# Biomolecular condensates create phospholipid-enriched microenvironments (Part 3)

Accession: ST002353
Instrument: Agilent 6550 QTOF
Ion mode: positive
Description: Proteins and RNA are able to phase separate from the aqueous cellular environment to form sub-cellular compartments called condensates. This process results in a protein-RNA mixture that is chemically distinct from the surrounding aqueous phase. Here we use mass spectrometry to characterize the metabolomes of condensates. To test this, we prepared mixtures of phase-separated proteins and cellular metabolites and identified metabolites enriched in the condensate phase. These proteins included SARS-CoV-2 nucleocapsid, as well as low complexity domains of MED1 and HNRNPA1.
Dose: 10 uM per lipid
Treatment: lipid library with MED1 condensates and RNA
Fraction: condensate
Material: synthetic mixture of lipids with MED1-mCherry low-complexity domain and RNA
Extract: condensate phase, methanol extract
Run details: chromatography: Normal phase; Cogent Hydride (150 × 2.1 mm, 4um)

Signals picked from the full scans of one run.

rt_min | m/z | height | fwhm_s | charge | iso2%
1.74 | 500.382 | 3.2e6 | 5 | 1 | 5
1.74 | 558.423 | 2.4e6 | 5 | 1 | 5
1.74 | 678.480 | 1.9e5 | 4 | - | -
1.74 | 505.336 | 1.4e5 | 5 | 1 | -
1.74 | 772.615 | 1.3e5 | 5 | 1 | -
1.74 | 563.379 | 9.1e4 | 4 | 1 | -
1.75 | 425.313 | 2.7e5 | 5 | - | -
1.75 | 447.294 | 2.1e5 | 5 | 1 | -
1.75 | 410.268 | 1.2e5 | 6 | 1 | -
1.75 | 660.493 | 8.3e4 | 4 | 1 | -
1.77 | 442.340 | 3.6e6 | 5 | 1 | 4
1.77 | 602.449 | 9.5e4 | 5 | 1 | -
1.79 | 384.298 | 2.5e6 | 5 | 1 | 3
1.79 | 367.271 | 1.2e6 | 6 | 1 | 4
1.79 | 389.253 | 5.3e5 | 6 | 1 | -
1.79 | 658.512 | 4.6e5 | 5 | 1 | -
1.79 | 744.584 | 7.9e4 | 4 | 1 | -
1.80 | 309.229 | 1.9e6 | 7 | 1 | 3
1.80 | 331.211 | 5.0e5 | 9 | 1 | 4
1.80 | 251.187 | 3.7e5 | 8 | 1 | -
1.80 | 326.255 | 3.1e5 | 7 | 1 | -
1.80 | 816.642 | 1.7e5 | 5 | 1 | -
1.80 | 722.507 | 1.7e5 | 4 | 1 | -
1.80 | 544.406 | 1.2e5 | 6 | 1 | -
1.80 | 273.169 | 1.0e5 | 8 | 1 | -
1.82 | 315.082 | 2.6e6 | 12 | 1 | 2
1.82 | 486.365 | 1.3e5 | 6 | 1 | -
1.84 | 702.538 | 2.5e5 | 8 | 1 | -
1.85 | 428.323 | 1.2e5 | 6 | 1 | -
1.85 | 331.055 | 8.9e4 | 13 | 1 | -
1.89 | 296.133 | 2.3e5 | 5 | 1 | 6
1.89 | 370.280 | 7.9e4 | 4 | 1 | -
1.90 | 860.668 | 7.7e4 | 13 | 1 | 14
1.94 | 309.224 | 1.0e6 | 10 | 1 | -
1.94 | 384.293 | 9.8e5 | 10 | 1 | 3
1.94 | 367.266 | 5.0e5 | 10 | 1 | -
1.94 | 251.182 | 3.0e5 | 9 | - | -
1.94 | 530.387 | 7.5e4 | 22 | 1 | -
1.95 | 293.172 | 7.7e5 | 28 | 1 | -
1.95 | 237.109 | 2.4e5 | 22 | 1 | -
1.95 | 325.200 | 7.6e4 | 25 | - | -
1.95 | 428.318 | 7.2e4 | 17 | - | -
1.97 | 310.199 | 2.8e5 | 29 | - | -
1.97 | 294.203 | 1.2e5 | 30 | - | -
1.97 | 472.345 | 8.2e4 | 26 | 1 | -
2.02 | 746.562 | 1.1e5 | 19 | 1 | -
2.04 | 414.304 | 8.1e4 | 24 | 1 | -
2.08 | 226.177 | 2.2e5 | 22 | 1 | -
2.08 | 244.188 | 1.7e5 | 22 | 1 | -
2.12 | 311.190 | 9.7e4 | 32 | 1 | -
2.20 | 213.100 | 2.2e5 | 5 | 1 | -
2.22 | 169.074 | 1.8e5 | 4 | 1 | -
2.25 | 458.330 | 7.3e4 | 14 | 1 | -
2.27 | 315.079 | 2.6e6 | 33 | 1 | 2
2.33 | 372.346 | 7.7e4 | 8 | 1 | -
2.35 | 250.987 | 1.2e5 | 13 | - | -
2.35 | 208.169 | 1.0e5 | 9 | 1 | -
2.37 | 248.237 | 7.1e4 | 9 | 1 | -
2.38 | 516.208 | 1.4e5 | 11 | 1 | -
2.46 | 478.325 | 2.2e7 | 7 | 1 | 8
2.46 | 512.284 | 1.2e5 | 6 | 1 | -
2.48 | 450.291 | 5.1e5 | 5 | 1 | 7
2.48 | 464.306 | 1.9e5 | 6 | 1 | -
2.50 | 284.294 | 7.3e4 | 4 | - | -
2.51 | 240.672 | 5.4e5 | 5 | 2 | -
2.51 | 481.339 | 2.0e5 | 4 | 1 | -
2.51 | 224.112 | 1.6e5 | 12 | 1 | -
2.53 | 551.503 | 2.4e5 | 15 | 1 | 8
2.53 | 219.173 | 2.2e5 | 5 | - | -
2.53 | 603.535 | 2.0e5 | 15 | 1 | 10
2.53 | 168.010 | 1.6e5 | 14 | - | -
2.53 | 262.179 | 1.5e5 | 5 | - | -
2.53 | 577.519 | 1.1e5 | 15 | 1 | -
2.53 | 575.503 | 9.9e4 | 15 | 1 | -
2.53 | 549.487 | 8.3e4 | 15 | 1 | -
2.53 | 324.129 | 7.8e4 | 18 | 1 | -
2.53 | 792.576 | 7.3e4 | 14 | 1 | -
2.55 | 279.207 | 1.1e6 | 4 | 1 | -
2.55 | 367.238 | 3.9e5 | 5 | 1 | -
2.56 | 339.206 | 1.3e5 | 5 | - | -
2.56 | 130.158 | 7.7e4 | 5 | - | -
2.58 | 277.191 | 4.2e6 | 4 | 1 | -
2.58 | 353.223 | 8.0e5 | 5 | 1 | 4
2.58 | 282.206 | 8.7e4 | 5 | - | -
2.58 | 295.203 | 7.7e4 | 8 | - | -
2.61 | 166.122 | 3.3e5 | 4 | 1 | -
2.63 | 595.285 | 7.9e4 | 12 | 1 | -
2.63 | 235.180 | 7.2e4 | 5 | - | -
2.65 | 537.282 | 7.0e4 | 14 | 1 | -
2.66 | 555.294 | 1.2e6 | 13 | 1 | 5
2.66 | 331.258 | 2.3e5 | 4 | 1 | -
2.66 | 313.273 | 1.9e5 | 14 | 1 | -
2.66 | 573.303 | 1.5e5 | 14 | 1 | -
2.66 | 526.314 | 1.2e5 | 14 | 1 | -
2.71 | 328.161 | 8.8e4 | 16 | - | -
2.73 | 293.100 | 1.4e7 | 17 | 1 | 2
2.73 | 310.202 | 3.4e5 | 20 | - | -
2.73 | 129.065 | 2.4e5 | 14 | - | -
2.73 | 294.206 | 1.7e5 | 20 | - | -
2.73 | 160.061 | 1.1e5 | 18 | - | -
2.73 | 307.114 | 8.7e4 | 17 | - | -
2.73 | 314.181 | 8.4e4 | 20 | - | -
2.75 | 746.563 | 1.2e5 | 20 | 1 | -
2.75 | 144.065 | 9.6e4 | 9 | - | -
2.75 | 187.073 | 8.0e4 | 13 | - | -
2.78 | 176.092 | 1.6e5 | 12 | 1 | -
2.78 | 158.082 | 9.1e4 | 12 | - | -
2.78 | 321.130 | 8.4e4 | 14 | - | -
2.80 | 192.087 | 7.4e5 | 12 | 1 | -
2.80 | 311.200 | 1.2e5 | 13 | 1 | -
2.80 | 325.203 | 7.3e4 | 14 | 1 | -
2.81 | 328.233 | 7.1e4 | 13 | 1 | -
2.83 | 174.077 | 1.0e6 | 11 | 1 | -
2.83 | 212.150 | 1.6e5 | 11 | - | -
2.83 | 386.275 | 8.5e4 | 16 | - | -
2.85 | 195.124 | 2.3e6 | 10 | 1 | 1
2.86 | 217.105 | 1.7e5 | 10 | 1 | -
2.88 | 253.166 | 7.4e4 | 11 | - | -
2.90 | 293.174 | 1.5e6 | 15 | 1 | -
2.90 | 237.113 | 3.3e5 | 14 | 1 | -
2.90 | 187.109 | 3.2e5 | 8 | - | -
2.90 | 358.208 | 1.5e5 | 12 | 1 | -
2.90 | 235.093 | 1.1e5 | 12 | - | -
2.94 | 294.216 | 1.6e5 | 19 | - | -
2.94 | 358.218 | 1.5e5 | 13 | 1 | -
2.96 | 237.123 | 3.2e5 | 22 | 1 | -
2.96 | 310.212 | 3.0e5 | 19 | - | -
2.96 | 277.201 | 2.3e5 | 22 | - | -
2.98 | 293.183 | 1.5e6 | 22 | 1 | -
2.99 | 790.591 | 1.0e5 | 31 | 1 | -
2.99 | 307.124 | 7.4e4 | 23 | - | -
3.01 | 262.140 | 1.0e5 | 14 | 1 | -
3.04 | 121.051 | 7.2e4 | 15 | - | -
3.08 | 315.090 | 3.0e5 | 22 | - | -
3.08 | 158.092 | 2.0e5 | 17 | - | -
3.08 | 139.061 | 1.3e5 | 15 | - | -
3.09 | 187.082 | 8.2e4 | 22 | - | -
3.09 | 904.694 | 7.3e4 | 22 | 1 | -
3.11 | 321.139 | 8.0e4 | 23 | - | -
3.13 | 293.110 | 1.4e7 | 22 | 1 | 2
3.13 | 189.097 | 1.7e5 | 22 | 1 | -
3.13 | 235.103 | 1.4e5 | 22 | 1 | -
3.13 | 160.070 | 1.1e5 | 22 | - | -
3.21 | 314.227 | 9.8e4 | 19 | - | -
3.21 | 430.309 | 8.0e4 | 23 | 1 | -
3.27 | 372.266 | 9.3e4 | 22 | 1 | -
3.29 | 372.192 | 1.2e5 | 16 | 1 | -
3.33 | 239.152 | 4.4e6 | 11 | 1 | 2
3.33 | 402.239 | 1.1e5 | 35 | - | -
3.34 | 257.181 | 1.3e5 | 11 | 1 | -
3.41 | 834.616 | 8.8e4 | 34 | 1 | -
3.49 | 948.720 | 7.1e4 | 26 | 1 | -
3.62 | 294.209 | 1.2e5 | 7 | - | -
3.69 | 358.244 | 8.9e4 | 36 | - | -
3.72 | 446.260 | 7.3e4 | 43 | - | -
3.74 | 514.359 | 8.0e4 | 32 | 1 | -
3.75 | 227.176 | 4.1e5 | 27 | 1 | -
3.77 | 456.317 | 9.4e4 | 31 | - | -
3.81 | 416.214 | 1.2e5 | 12 | 1 | -
3.84 | 305.158 | 3.4e5 | 20 | 1 | -
3.85 | 283.176 | 3.3e6 | 20 | 1 | 2
3.87 | 300.203 | 4.7e6 | 21 | 1 | 2
3.90 | 398.276 | 8.7e4 | 29 | - | -
4.17 | 294.209 | 1.2e5 | 5 | - | -
4.25 | 293.171 | 1.3e6 | 306 | - | -
4.28 | 310.202 | 1.5e5 | 153 | - | -
4.28 | 159.077 | 7.4e4 | 231 | - | -
4.30 | 294.209 | 1.2e5 | 4 | - | -
4.30 | 187.072 | 1.0e5 | 303 | - | -
4.32 | 189.087 | 2.2e5 | 273 | - | -
4.32 | 208.118 | 8.7e4 | 14 | - | -
4.57 | 344.229 | 6.4e6 | 22 | 1 | 2
4.57 | 327.203 | 1.2e6 | 21 | 1 | 3
4.58 | 349.184 | 1.8e5 | 20 | 1 | -
5.14 | 279.207 | 1.0e5 | 104 | 1 | -
5.33 | 371.228 | 3.3e5 | 19 | 1 | -
5.34 | 388.256 | 5.5e6 | 19 | 1 | 3
5.34 | 393.210 | 8.2e4 | 19 | 1 | -
5.36 | 716.523 | 8.5e4 | 24 | 1 | 20
5.62 | 330.213 | 1.3e5 | 35 | - | -
5.64 | 294.209 | 1.1e5 | 5 | - | -
5.64 | 298.187 | 1.0e5 | 41 | - | -
5.64 | 292.114 | 7.2e4 | 64 | - | -
5.77 | 1124.824 | 7.9e4 | 14 | 1 | 23
5.79 | 571.431 | 1.3e5 | 15 | 2 | -
5.96 | 432.282 | 4.8e6 | 14 | 1 | 3
5.96 | 415.254 | 1.1e5 | 15 | 1 | -
5.97 | 437.236 | 8.8e4 | 15 | 1 | -
6.14 | 277.192 | 8.5e5 | 90 | 1 | -
6.15 | 593.444 | 1.8e5 | 13 | 2 | -
6.25 | 321.130 | 1.6e5 | 14 | 1 | -
6.32 | 579.428 | 8.6e4 | 13 | 2 | -
6.38 | 294.209 | 1.0e5 | 8 | - | -
6.40 | 210.080 | 8.4e4 | 9 | - | -
6.47 | 476.308 | 4.0e6 | 12 | 1 | 4
6.47 | 481.262 | 8.8e4 | 11 | 1 | -
6.53 | 615.457 | 2.1e5 | 14 | 2 | -
6.65 | 453.344 | 2.5e5 | 16 | 1 | -
6.67 | 601.441 | 1.1e5 | 13 | 2 | -
6.73 | 294.209 | 1.0e5 | 15 | - | -
